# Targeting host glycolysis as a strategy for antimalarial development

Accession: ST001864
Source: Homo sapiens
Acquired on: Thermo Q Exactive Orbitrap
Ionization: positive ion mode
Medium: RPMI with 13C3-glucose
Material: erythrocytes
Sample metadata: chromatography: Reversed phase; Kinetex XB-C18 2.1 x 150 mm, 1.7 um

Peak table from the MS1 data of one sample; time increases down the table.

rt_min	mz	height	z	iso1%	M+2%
2.67	141.952	7.4e4	-	-	-
2.67	163.060	7.3e4	-	-	-
2.68	121.084	2.6e5	-	-	-
2.68	97.515	9.8e4	-	-	-
2.68	158.003	7.4e4	-	-	-
2.68	282.910	6.8e4	-	-	-
2.68	186.076	6.4e4	-	-	-
2.68	139.087	6.1e4	-	-	-
2.69	100.012	1.0e5	-	-	-
2.69	105.037	9.7e4	-	-	-
2.69	99.014	8.7e4	-	-	-
2.69	78.000	6.7e4	-	-	-
2.69	154.086	6.5e4	-	-	-
2.69	131.113	6.1e4	-	-	-
2.70	108.518	1.1e5	-	-	-
2.70	128.082	7.5e4	-	-	-
2.71	116.002	7.8e4	-	-	-
2.71	168.066	6.3e4	-	-	-
2.73	79.520	6.8e4	-	-	-
2.74	146.044	8.2e4	-	-	-
2.74	150.014	6.6e4	-	-	-
2.74	118.050	6.4e4	-	-	-
2.75	185.092	6.4e4	-	-	-
2.79	219.175	6.9e4	-	-	-
2.80	154.086	6.2e4	-	-	-
2.81	104.043	6.0e4	-	-	-
2.84	88.005	7.2e4	-	-	-
2.84	97.515	6.9e4	-	-	-
2.84	117.006	6.7e4	-	-	-
2.84	171.959	5.6e4	-	-	-
2.87	129.054	6.4e4	-	-	-
2.87	137.071	5.0e4	-	-	-
2.90	100.080	6.5e4	-	-	-
2.91	116.002	5.5e4	-	-	-
2.91	206.089	5.3e4	-	-	-
2.92	168.066	5.5e4	-	-	-
2.92	284.961	5.4e4	-	-	-
2.92	77.071	5.0e4	-	-	-
2.96	153.938	5.4e4	-	-	-
